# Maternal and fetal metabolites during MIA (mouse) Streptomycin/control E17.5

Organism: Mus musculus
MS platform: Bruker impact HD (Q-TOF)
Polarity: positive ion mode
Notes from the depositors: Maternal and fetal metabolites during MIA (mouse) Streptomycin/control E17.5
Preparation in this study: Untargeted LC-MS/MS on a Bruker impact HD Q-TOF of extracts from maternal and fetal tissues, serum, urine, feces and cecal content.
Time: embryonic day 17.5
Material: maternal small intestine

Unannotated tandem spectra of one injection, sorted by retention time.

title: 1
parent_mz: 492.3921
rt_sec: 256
peak_mz: [129.1401, 233.1961, 239.1774, 258.2114, 334.2876, 336.2544, 367.2981, 394.3119, 412.3224, 413.3244, 415.1086, 430.3279, 431.3416, 438.4622, 447.3656, 447.8721, 456.3748, 456.8677, 457.3823, 465.3787, 465.8820, 466.3856, 474.3849, 474.8850, 475.3762, 483.3953, 483.8987, 492.3924]
rel_int: [135, 280, 110, 108, 110, 118, 137, 140, 545, 226, 110, 228, 165, 120, 484, 447, 582, 258, 287, 999, 503, 125, 579, 498, 128, 614, 201, 297]

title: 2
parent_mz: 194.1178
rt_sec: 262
peak_mz: [97.0286, 103.0202, 108.0704, 112.9919, 134.9748, 135.0479, 144.9656, 148.9945, 149.0092, 152.0757, 157.0102, 166.0204, 175.0329, 178.0257, 178.0828, 190.1684, 194.1196]
rel_int: [83, 68, 79, 83, 121, 197, 95, 106, 102, 114, 170, 98, 216, 106, 91, 117, 999]

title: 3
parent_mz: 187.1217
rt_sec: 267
peak_mz: [75.0281, 79.0207, 116.9333, 140.0405, 157.0100, 159.0057, 163.9263, 165.0195, 165.1192, 167.0217, 170.0113, 173.0851, 181.0130, 187.1216]
rel_int: [81, 74, 141, 71, 99, 85, 95, 117, 102, 71, 64, 131, 124, 999]

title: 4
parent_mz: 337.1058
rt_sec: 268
peak_mz: [80.9470, 131.0036, 156.9731, 169.0166, 191.0592, 195.0050, 198.8775, 204.1880, 207.0530, 241.1879, 262.8954, 286.9902, 290.1373, 294.8242, 298.9680, 309.1618, 314.8526, 315.0672, 325.1607, 326.6754, 337.1051]
rel_int: [46, 40, 94, 40, 91, 46, 83, 83, 71, 63, 63, 80, 60, 74, 74, 100, 46, 94, 88, 46, 999]

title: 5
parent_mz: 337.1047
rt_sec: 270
peak_mz: [80.9471, 95.0867, 122.0703, 146.0619, 183.1158, 193.0000, 223.1101, 236.9161, 240.8642, 244.9918, 247.0423, 252.8454, 253.0109, 258.9854, 260.9226, 265.0355, 265.2090, 273.2186, 290.2542, 294.9863, 299.0549, 308.9425, 315.3307, 319.2014, 331.2160, 335.1735, 335.2188, 337.1040]
rel_int: [64, 100, 82, 79, 67, 118, 94, 70, 70, 67, 85, 76, 115, 79, 148, 73, 127, 115, 82, 88, 70, 103, 67, 121, 97, 79, 112, 999]

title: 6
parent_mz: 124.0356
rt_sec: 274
peak_mz: [80.0535, 84.9588, 110.8648, 114.9707, 119.0263, 124.0364]
rel_int: [770, 666, 333, 291, 687, 999]

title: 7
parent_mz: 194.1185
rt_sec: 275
peak_mz: [130.9984, 135.0545, 149.0149, 167.0213, 168.9813, 169.9135, 172.9525, 194.1169]
rel_int: [81, 138, 117, 89, 133, 101, 113, 999]

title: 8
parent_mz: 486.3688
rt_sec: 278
peak_mz: [93.0471, 112.0896, 163.0748, 181.0362, 213.9795, 219.1596, 227.0352, 233.1578, 248.1882, 285.1425, 328.2339, 356.2598, 396.1697, 406.9496, 420.4823, 439.0076, 441.4982, 447.8377, 449.2868, 450.3497, 451.3105, 461.9288, 466.3337, 468.3617, 469.3523, 484.1690, 484.3551, 486.3689]
rel_int: [32, 43, 34, 26, 25, 28, 27, 52, 30, 42, 26, 26, 27, 32, 25, 31, 27, 34, 25, 141, 25, 25, 27, 212, 60, 30, 39, 999]

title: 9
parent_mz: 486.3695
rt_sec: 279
peak_mz: [95.0655, 112.0859, 140.0717, 228.0079, 232.1704, 247.1726, 253.1898, 309.8484, 318.9357, 322.9836, 332.2393, 337.7217, 338.2282, 369.1088, 401.8766, 404.1463, 411.1322, 417.9331, 424.9968, 430.9982, 450.3562, 468.3036, 468.3584, 469.2766, 469.3578, 484.3413, 484.3877, 486.3724]
rel_int: [45, 55, 40, 31, 33, 31, 64, 31, 33, 33, 42, 29, 44, 61, 36, 35, 41, 31, 31, 33, 52, 32, 210, 33, 82, 138, 33, 999]

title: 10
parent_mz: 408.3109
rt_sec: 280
peak_mz: [100.0777, 146.1049, 157.0971, 161.1167, 169.1043, 199.1472, 200.1490, 201.1626, 209.1312, 213.1655, 227.1458, 241.1536, 241.1920, 243.1752, 319.2404, 320.2483, 337.2144, 337.2553, 338.2588, 353.2550, 354.2135, 354.2801, 355.2792, 372.2910, 373.2930, 378.1606, 390.2933, 408.3106]
rel_int: [101, 76, 68, 72, 95, 205, 100, 68, 95, 96, 106, 87, 56, 86, 135, 81, 92, 415, 58, 58, 59, 999, 213, 443, 73, 70, 148, 73]

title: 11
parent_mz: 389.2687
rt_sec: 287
peak_mz: [131.0910, 143.0839, 147.9625, 157.0996, 171.1145, 193.1203, 194.1100, 197.1314, 210.1406, 215.1083, 217.0658, 228.9892, 239.0473, 245.1575, 246.1576, 257.1508, 279.2184, 311.1992, 317.2286, 335.2367, 336.2411, 353.2449, 354.2478, 355.2653, 371.2556, 372.2627, 373.2733, 389.2654]
rel_int: [63, 51, 48, 77, 119, 90, 47, 54, 71, 48, 46, 46, 51, 123, 78, 61, 52, 50, 110, 405, 57, 936, 273, 63, 536, 192, 71, 999]

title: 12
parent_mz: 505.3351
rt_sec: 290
peak_mz: [151.0128, 226.9241, 274.9705, 280.0085, 315.2284, 337.2076, 350.9419, 359.0684, 373.0830, 390.9637, 407.3045, 412.9945, 413.2594, 413.3463, 429.2316, 432.4123, 438.1296, 440.9590, 443.3006, 453.0004, 462.9953, 465.0566, 497.9843, 499.4550, 502.2230, 502.4672, 503.4283, 505.3372]
rel_int: [33, 38, 42, 41, 33, 67, 42, 42, 38, 35, 41, 33, 33, 33, 36, 42, 41, 41, 39, 47, 39, 41, 52, 35, 41, 39, 178, 999]

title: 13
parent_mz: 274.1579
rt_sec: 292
peak_mz: [85.0669, 97.0988, 98.9752, 122.0623, 131.0931, 131.9679, 132.0852, 141.0715, 145.0846, 147.0771, 147.1218, 174.0587, 186.0862, 199.0533, 206.1222, 207.0062, 213.1272, 215.1201, 221.0916, 224.1242, 231.0717, 233.1323, 236.1324, 243.1384, 257.9379, 262.8705, 263.1503, 272.1560]
rel_int: [123, 114, 102, 119, 97, 233, 97, 131, 102, 114, 114, 131, 119, 114, 182, 119, 106, 999, 119, 423, 157, 318, 97, 148, 144, 140, 487, 491]

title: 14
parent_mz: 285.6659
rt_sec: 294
peak_mz: [161.1340, 187.0823, 187.1133, 193.2086, 196.0977, 203.1815, 205.0984, 215.1193, 216.1244, 224.0579, 224.1270, 225.1297, 226.1159, 233.1316, 236.1358, 242.1344, 245.1376, 253.1191, 254.1412, 260.1474, 262.8707, 262.8889, 263.1485, 263.7227, 272.1190, 272.1563, 273.1582, 274.1523]
rel_int: [123, 92, 97, 95, 118, 84, 217, 779, 135, 84, 705, 107, 89, 739, 174, 376, 143, 102, 138, 245, 102, 84, 521, 87, 156, 999, 164, 230]

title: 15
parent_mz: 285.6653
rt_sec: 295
peak_mz: [87.0571, 149.0083, 159.0687, 179.0884, 181.1123, 183.0857, 186.0912, 187.0840, 191.1070, 197.1017, 206.1200, 209.0472, 212.1233, 214.1974, 214.9489, 214.9870, 215.1237, 224.1263, 233.0608, 233.1306, 233.1664, 242.0969, 245.1344, 263.1456, 272.1111, 272.1503, 273.1582, 274.1583]
rel_int: [258, 343, 219, 203, 265, 250, 203, 234, 507, 281, 687, 180, 203, 289, 219, 180, 382, 609, 195, 624, 289, 187, 328, 507, 242, 999, 484, 718]

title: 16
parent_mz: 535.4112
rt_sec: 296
peak_mz: [126.0908, 128.1063, 145.1328, 201.1525, 227.1782, 250.9332, 338.2043, 359.2239, 399.3253, 417.3336, 429.2321, 430.2383, 438.0334, 447.2391, 448.2519, 465.2531, 466.2502, 478.8287, 481.3850, 482.3884, 483.2560, 504.3325, 511.2583, 512.2667, 517.4068, 528.7272, 533.3899, 535.4163]
rel_int: [261, 159, 182, 132, 265, 163, 136, 132, 231, 132, 265, 174, 163, 397, 166, 594, 163, 170, 435, 220, 257, 185, 269, 132, 163, 132, 220, 999]

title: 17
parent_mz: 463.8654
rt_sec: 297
peak_mz: [133.1032, 135.1193, 163.1129, 169.1306, 246.1554, 270.9920, 274.7172, 275.7203, 335.7650, 384.7846, 409.8264, 410.3317, 412.3092, 412.3345, 413.3247, 418.8370, 419.3366, 419.8390, 427.3398, 427.7421, 427.8452, 428.2716, 428.3458, 428.8543, 436.8506, 437.3454, 445.8573, 446.3471]
rel_int: [47, 83, 43, 37, 36, 50, 39, 38, 71, 39, 105, 60, 36, 36, 39, 396, 176, 81, 45, 46, 999, 44, 470, 70, 225, 86, 62, 82]

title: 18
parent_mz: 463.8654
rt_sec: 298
peak_mz: [159.1149, 183.1203, 199.1547, 211.1493, 236.2052, 246.1894, 369.8507, 394.3069, 409.8256, 410.3305, 412.3249, 413.3361, 418.8375, 419.3407, 419.8360, 425.3462, 427.8444, 427.9007, 428.3457, 428.8472, 430.3344, 436.8502, 437.2928, 437.3531, 437.8002, 437.8503, 445.8570, 446.3520]
rel_int: [81, 36, 53, 41, 38, 46, 36, 71, 72, 50, 242, 56, 472, 185, 37, 38, 999, 36, 850, 87, 48, 311, 41, 129, 47, 72, 165, 46]

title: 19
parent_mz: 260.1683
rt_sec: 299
peak_mz: [88.0219, 96.0920, 115.0600, 119.0008, 131.0019, 138.1383, 148.9852, 149.0127, 156.1764, 166.9826, 167.0212, 167.1415, 168.0250, 184.9927, 191.0270, 203.0047, 205.1028, 209.0318, 212.9868, 215.1606, 223.0520, 225.1504, 231.1084, 240.2622, 241.2755, 243.1481, 258.2782, 260.1693]
rel_int: [66, 87, 69, 84, 180, 90, 66, 138, 209, 69, 78, 66, 75, 401, 93, 111, 72, 99, 63, 84, 332, 75, 72, 96, 78, 212, 126, 999]

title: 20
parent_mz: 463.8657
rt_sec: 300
peak_mz: [105.0701, 135.1150, 159.1162, 161.1301, 175.1482, 282.7299, 329.7674, 338.2588, 379.3125, 384.3248, 394.2965, 409.8361, 410.3307, 412.3229, 418.8396, 419.3389, 419.8432, 421.8375, 427.8436, 428.3475, 428.8431, 430.3334, 436.8515, 437.3511, 437.8432, 445.8499, 446.3555, 446.8559]
rel_int: [41, 46, 72, 52, 27, 29, 32, 41, 26, 26, 27, 88, 27, 206, 510, 211, 84, 31, 999, 537, 133, 64, 238, 100, 35, 164, 115, 35]

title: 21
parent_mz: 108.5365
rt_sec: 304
peak_mz: [86.0107, 87.0031, 96.0023, 97.5173, 98.5135, 98.5569]
rel_int: [118, 523, 113, 140, 999, 48]

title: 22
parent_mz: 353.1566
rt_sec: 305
peak_mz: [95.0482, 112.0242, 138.0969, 147.9137, 157.0943, 158.9933, 159.0852, 168.9470, 226.9787, 245.0184, 276.9937, 279.0626, 284.9888, 294.9896, 297.1778, 306.9369, 313.3384, 330.1372, 334.2067, 335.1148, 335.2196, 336.2845, 336.9733, 351.2155]
rel_int: [470, 882, 882, 558, 470, 735, 500, 500, 852, 999, 823, 529, 823, 764, 588, 823, 940, 470, 588, 969, 705, 529, 646, 646]

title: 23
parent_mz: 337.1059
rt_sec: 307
peak_mz: [80.9446, 115.0356, 136.9330, 137.0607, 147.1153, 163.0292, 192.0899, 206.0143, 209.0353, 221.0570, 228.9975, 233.0413, 234.9317, 237.1667, 251.0270, 284.1789, 290.0977, 308.2538, 308.9566, 310.9426, 314.1851, 319.2111, 319.9930, 329.9875, 331.2243, 335.2232, 337.1056]
rel_int: [96, 68, 112, 104, 120, 64, 64, 144, 72, 112, 88, 92, 100, 72, 68, 132, 88, 112, 80, 92, 64, 120, 56, 148, 64, 80, 999]

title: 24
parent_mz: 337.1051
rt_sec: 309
peak_mz: [85.1020, 107.0883, 145.0613, 167.9911, 194.0295, 201.0557, 206.9578, 220.9966, 240.9029, 244.9938, 248.8542, 253.1891, 259.0251, 259.0820, 261.1763, 274.0050, 289.0038, 289.8806, 292.0716, 294.8794, 304.2196, 319.2480, 331.2617, 333.2255, 335.1204, 335.2006, 335.2394, 337.1052]
rel_int: [70, 78, 130, 122, 59, 67, 89, 85, 78, 122, 115, 52, 85, 92, 85, 107, 111, 70, 126, 74, 85, 96, 74, 63, 74, 104, 100, 999]

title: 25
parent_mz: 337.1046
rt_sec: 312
peak_mz: [80.9437, 107.0828, 123.0818, 125.0181, 160.9880, 185.0415, 185.0916, 186.0636, 196.9576, 228.9090, 250.9747, 272.8785, 274.9147, 277.0564, 282.9458, 290.8689, 293.1927, 308.6925, 313.2059, 314.9081, 315.0534, 316.9655, 331.2021, 335.2169, 335.2415, 335.3048, 337.1025]
rel_int: [65, 71, 49, 61, 98, 145, 92, 74, 89, 55, 101, 46, 49, 58, 83, 49, 61, 89, 126, 37, 58, 95, 55, 80, 172, 86, 999]

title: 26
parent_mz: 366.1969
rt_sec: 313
peak_mz: [81.0680, 107.0874, 116.9438, 121.1001, 133.1048, 185.1335, 207.1335, 225.9512, 244.1379, 244.9523, 257.9896, 262.1204, 270.1437, 271.0158, 277.2159, 279.2295, 282.0528, 291.2368, 306.1973, 323.9599, 324.9727, 329.1339, 337.2053, 347.3117, 350.0890, 355.2543, 364.1826, 364.2093]
rel_int: [202, 96, 122, 77, 96, 90, 145, 103, 90, 77, 103, 93, 77, 84, 999, 77, 80, 87, 116, 77, 80, 87, 119, 96, 112, 77, 96, 125]

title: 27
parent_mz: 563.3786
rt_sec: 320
peak_mz: [91.9641, 228.9747, 234.9653, 240.1858, 261.0477, 289.2579, 317.1392, 343.0900, 344.1051, 349.0785, 381.7650, 406.9736, 430.1371, 442.5096, 447.8975, 448.3405, 449.3602, 458.9689, 460.9813, 474.7228, 508.8772, 510.8149, 525.8813, 528.1900, 533.8322, 538.7224, 561.5772, 563.3784]
rel_int: [43, 38, 34, 42, 41, 38, 34, 50, 46, 39, 41, 34, 39, 54, 43, 39, 39, 35, 35, 49, 45, 52, 39, 37, 43, 45, 38, 999]

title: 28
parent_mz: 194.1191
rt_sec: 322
peak_mz: [130.9998, 136.0440, 147.0303, 149.0620, 152.9787, 153.0162, 155.0991, 166.0154, 167.0286, 170.9811, 177.0246, 178.9884, 183.0238, 188.9818, 194.1188]
rel_int: [110, 69, 150, 142, 114, 150, 102, 126, 110, 53, 49, 134, 81, 138, 999]

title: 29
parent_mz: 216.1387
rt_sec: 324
peak_mz: [128.1029, 130.0527, 131.0019, 151.9425, 152.9728, 164.8435, 169.9883, 172.0783, 173.9778, 174.9914, 191.0355, 193.0062, 194.9211, 197.0547, 200.0089, 216.1353]
rel_int: [48, 65, 85, 65, 62, 34, 87, 59, 65, 56, 59, 76, 42, 76, 85, 999]

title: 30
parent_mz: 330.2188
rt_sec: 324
peak_mz: [131.0000, 139.9082, 143.0912, 149.1049, 152.1109, 164.1432, 180.1431, 188.9500, 200.9998, 202.0977, 228.1307, 256.9997, 259.0513, 260.9558, 263.9684, 276.2309, 277.2332, 294.1338, 294.2404, 295.2541, 298.1376, 298.1517, 303.0245, 312.2069, 313.2075, 315.3077, 326.0403, 330.2223]
rel_int: [87, 97, 100, 89, 57, 70, 106, 54, 89, 81, 76, 68, 60, 68, 54, 179, 54, 89, 187, 46, 57, 68, 97, 171, 106, 54, 106, 999]

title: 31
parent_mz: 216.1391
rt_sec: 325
peak_mz: [95.0851, 113.0014, 123.0760, 131.0006, 150.0149, 151.9422, 165.0231, 174.9966, 176.0408, 177.0059, 179.1843, 187.0959, 188.1469, 192.9651, 193.0021, 194.0199, 197.1905, 216.1370]
rel_int: [94, 84, 70, 111, 60, 64, 74, 87, 60, 60, 50, 54, 77, 67, 90, 137, 74, 999]

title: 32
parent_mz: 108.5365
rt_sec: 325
peak_mz: [87.0042, 96.0088, 98.4864, 98.5130, 98.7679]
rel_int: [138, 240, 118, 999, 85]

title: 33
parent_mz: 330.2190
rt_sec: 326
peak_mz: [101.0207, 163.0519, 166.1563, 173.0969, 184.9827, 188.0342, 191.0817, 203.0328, 204.9290, 213.1630, 220.7735, 226.9876, 232.9750, 259.2050, 263.1248, 272.1259, 276.2312, 277.2139, 279.2275, 284.0645, 284.9288, 294.2406, 295.1061, 312.2121, 313.2060, 326.0077, 328.2896, 330.2166]
rel_int: [125, 142, 86, 129, 86, 99, 90, 103, 121, 86, 129, 129, 112, 86, 134, 103, 250, 151, 172, 142, 99, 327, 95, 151, 95, 112, 146, 999]

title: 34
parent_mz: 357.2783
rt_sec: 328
peak_mz: [95.0853, 101.0578, 107.0856, 109.1020, 134.1047, 141.0957, 149.0121, 163.1468, 167.0034, 173.9792, 176.1645, 181.1184, 189.1676, 203.1826, 204.1887, 209.1609, 240.9698, 247.1700, 263.9978, 274.9444, 279.0037, 282.1716, 292.1415, 326.0990, 331.2144, 355.2193, 355.2629, 357.2771]
rel_int: [124, 143, 119, 168, 134, 237, 267, 198, 124, 148, 143, 129, 124, 193, 129, 198, 129, 163, 124, 163, 143, 124, 124, 129, 119, 119, 198, 999]

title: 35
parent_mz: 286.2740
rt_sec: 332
peak_mz: [86.0585, 89.0630, 130.9991, 165.1128, 169.0854, 184.1304, 191.0186, 206.9670, 210.8553, 224.9439, 235.0769, 243.0070, 245.1473, 247.9852, 248.0749, 251.0391, 255.0835, 264.8860, 267.0548, 267.8372, 268.2647, 269.2702, 271.1610, 271.8087, 286.2772]
rel_int: [62, 108, 100, 79, 117, 104, 87, 92, 50, 100, 71, 79, 104, 87, 50, 133, 92, 108, 71, 54, 391, 304, 58, 142, 999]

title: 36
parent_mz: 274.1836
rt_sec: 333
peak_mz: [76.0225, 81.0700, 98.1060, 101.0404, 119.0846, 135.0041, 149.0106, 164.9793, 170.1888, 171.2067, 172.0758, 197.2167, 206.0677, 213.1569, 228.1741, 228.9751, 230.0003, 230.2475, 230.9570, 240.0974, 257.1542, 272.1714, 274.1857]
rel_int: [55, 99, 99, 103, 81, 84, 268, 70, 334, 136, 136, 118, 228, 99, 73, 73, 92, 92, 40, 92, 246, 118, 999]

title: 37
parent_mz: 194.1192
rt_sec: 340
peak_mz: [92.9001, 107.0534, 109.1027, 130.0144, 135.0441, 137.0486, 149.0106, 157.0096, 167.0028, 172.9778, 177.0123, 183.0246, 185.0244, 192.0177, 194.1180]
rel_int: [78, 161, 71, 57, 150, 68, 86, 89, 71, 46, 61, 61, 114, 139, 999]

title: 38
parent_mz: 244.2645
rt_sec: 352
peak_mz: [77.9576, 80.9477, 147.9929, 167.0220, 169.1072, 170.9137, 184.9839, 189.0566, 209.1929, 211.9545, 230.9675, 244.2619]
rel_int: [35, 64, 93, 62, 35, 38, 51, 40, 82, 77, 38, 999]

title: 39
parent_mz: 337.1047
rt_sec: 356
peak_mz: [137.0960, 147.0230, 151.0866, 155.0553, 159.0315, 166.0409, 195.0223, 199.1506, 232.9382, 232.9968, 240.0099, 246.9177, 247.0522, 252.0140, 255.9931, 261.1907, 265.1898, 278.1578, 280.8994, 280.9250, 284.2097, 303.9286, 308.2007, 319.2875, 320.2856, 335.1516, 335.2196, 337.1005]
rel_int: [67, 79, 90, 86, 71, 67, 82, 105, 60, 71, 75, 52, 97, 150, 105, 146, 49, 105, 105, 52, 75, 90, 79, 67, 123, 116, 378, 999]

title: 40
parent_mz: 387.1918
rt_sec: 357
peak_mz: [128.0684, 129.0686, 133.1026, 145.0506, 146.0546, 151.0128, 166.9822, 175.0167, 205.0808, 215.0177, 231.0845, 271.2592, 275.0693, 299.9309, 304.0093, 317.9861, 325.1789, 328.9594, 331.1326, 332.1388, 333.1412, 336.3915, 338.9682, 357.0441, 364.8775, 372.0926, 385.3967, 387.1949]
rel_int: [83, 54, 73, 69, 46, 48, 65, 531, 83, 52, 141, 63, 119, 55, 52, 44, 44, 55, 999, 101, 69, 63, 71, 48, 48, 50, 174, 759]

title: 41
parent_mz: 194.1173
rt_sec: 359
peak_mz: [130.9811, 133.9639, 135.0431, 144.9851, 146.9057, 149.0003, 149.0569, 151.0937, 151.9338, 167.0709, 170.9764, 177.0252, 184.1898, 184.9862, 185.0205]
rel_int: [205, 243, 990, 252, 140, 205, 112, 243, 271, 999, 262, 233, 290, 252, 299]

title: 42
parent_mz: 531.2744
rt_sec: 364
peak_mz: [83.0483, 85.0277, 91.0546, 111.0440, 117.0685, 118.0864, 119.0855, 120.0880, 129.0559, 133.0645, 135.0796, 157.0997, 199.1127, 235.1473, 263.1279, 264.1320, 307.1159, 397.2039, 398.2062, 411.1785, 437.1931, 531.2753]
rel_int: [14, 10, 23, 16, 11, 38, 999, 79, 20, 125, 44, 11, 11, 17, 120, 12, 32, 68, 12, 19, 14, 245]

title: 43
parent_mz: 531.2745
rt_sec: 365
peak_mz: [111.0442, 118.0870, 119.0857, 120.0898, 129.0537, 133.0647, 134.0696, 135.0810, 157.0999, 199.1115, 217.1215, 235.1482, 263.1274, 264.1317, 307.1184, 397.2015, 398.2072, 411.1810, 531.2741]
rel_int: [20, 24, 999, 81, 13, 126, 12, 27, 11, 11, 13, 16, 149, 16, 23, 79, 16, 41, 265]

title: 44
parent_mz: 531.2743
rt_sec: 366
peak_mz: [111.0460, 117.0717, 118.0854, 119.0859, 120.0894, 129.0542, 133.0654, 135.0785, 217.1217, 235.1541, 237.1665, 243.1022, 263.1291, 264.1288, 307.1145, 397.2016, 398.2070, 411.1820, 415.2121, 437.1906, 438.1921, 531.2737]
rel_int: [17, 14, 38, 999, 81, 11, 117, 31, 20, 10, 14, 15, 100, 20, 19, 63, 15, 23, 14, 28, 10, 219]

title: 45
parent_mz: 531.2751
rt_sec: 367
peak_mz: [91.0552, 111.0435, 118.0879, 119.0856, 120.0904, 123.0782, 133.0621, 135.0834, 197.9302, 205.9728, 235.1502, 238.0436, 265.1224, 350.1573, 372.0624, 374.2065, 397.2075, 398.2068, 411.1696, 412.7771, 417.0894, 437.1920, 438.1966, 438.7571, 450.7028, 458.1372, 489.1357, 531.2775]
rel_int: [78, 49, 100, 999, 82, 62, 94, 62, 58, 53, 53, 71, 63, 65, 56, 51, 107, 71, 71, 51, 62, 691, 315, 51, 54, 56, 54, 163]

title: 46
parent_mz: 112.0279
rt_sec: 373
peak_mz: [77.0148, 79.0192, 84.0162, 88.0236, 93.0207, 97.0102, 98.0068, 99.0235, 101.9521, 107.0143, 109.0184, 112.0288]
rel_int: [128, 321, 110, 298, 133, 151, 206, 156, 78, 119, 215, 999]

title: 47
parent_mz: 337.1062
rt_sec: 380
peak_mz: [104.1094, 169.0166, 180.0191, 192.0746, 192.8796, 219.0095, 228.9116, 237.0740, 239.0432, 259.1382, 262.9777, 273.0773, 279.9905, 281.0140, 286.8599, 293.0915, 301.9896, 314.9062, 320.1375, 324.1094, 324.7081, 326.9027, 327.1306, 330.0426, 331.2149, 331.9554, 335.2227, 337.1071]
rel_int: [54, 78, 42, 65, 60, 65, 67, 52, 57, 73, 49, 54, 75, 65, 57, 42, 49, 52, 91, 47, 62, 62, 60, 60, 117, 52, 631, 999]

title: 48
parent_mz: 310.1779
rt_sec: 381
peak_mz: [97.0718, 121.0799, 137.1314, 245.9459, 246.9728, 250.8034, 253.8818, 256.0032, 262.1460, 272.1397, 275.0618, 283.0830, 293.9065, 308.1695, 308.6636, 310.1784]
rel_int: [55, 53, 65, 67, 58, 28, 55, 58, 49, 95, 25, 53, 30, 53, 51, 999]

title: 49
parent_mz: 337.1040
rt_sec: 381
peak_mz: [111.1170, 131.0035, 151.0077, 163.0150, 169.0230, 181.0065, 195.0289, 198.9675, 222.9781, 229.0653, 242.9911, 277.0193, 279.0260, 294.9632, 296.2073, 296.9265, 300.1009, 304.0377, 307.9417, 318.2088, 319.2859, 320.2299, 323.1866, 328.1552, 330.8716, 332.2048, 335.2226, 337.1041]
rel_int: [85, 92, 108, 77, 85, 88, 58, 69, 127, 115, 85, 100, 61, 81, 131, 65, 127, 108, 73, 69, 85, 69, 81, 111, 61, 81, 365, 999]

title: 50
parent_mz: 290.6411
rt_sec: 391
peak_mz: [86.0955, 93.0684, 96.0925, 102.9219, 104.1064, 124.9971, 131.0843, 135.0797, 136.9306, 146.0304, 165.0191, 172.9554, 180.9498, 181.9644, 184.0718, 190.9703, 191.1445, 198.9647, 228.9810, 236.0413, 236.1191, 236.9875, 240.1042, 246.9856, 255.1224, 268.9049, 271.1111, 271.2799]
rel_int: [565, 304, 347, 289, 796, 376, 318, 362, 666, 492, 550, 666, 449, 261, 449, 478, 405, 318, 926, 478, 420, 261, 999, 289, 478, 318, 333, 608]

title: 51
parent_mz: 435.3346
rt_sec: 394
peak_mz: [119.0878, 182.1547, 185.1319, 186.1426, 211.1496, 214.1736, 227.1875, 254.2027, 269.2128, 301.2410, 307.2490, 314.1954, 337.2487, 380.2936, 381.3079, 381.8054, 386.0483, 390.3098, 390.8167, 391.3197, 397.3115, 398.3039, 399.3147, 399.8100, 405.8235, 408.3181, 425.3167, 425.3567]
rel_int: [195, 110, 134, 101, 103, 136, 88, 276, 83, 83, 83, 85, 213, 118, 999, 469, 99, 778, 191, 105, 96, 156, 81, 147, 118, 142, 79, 298]
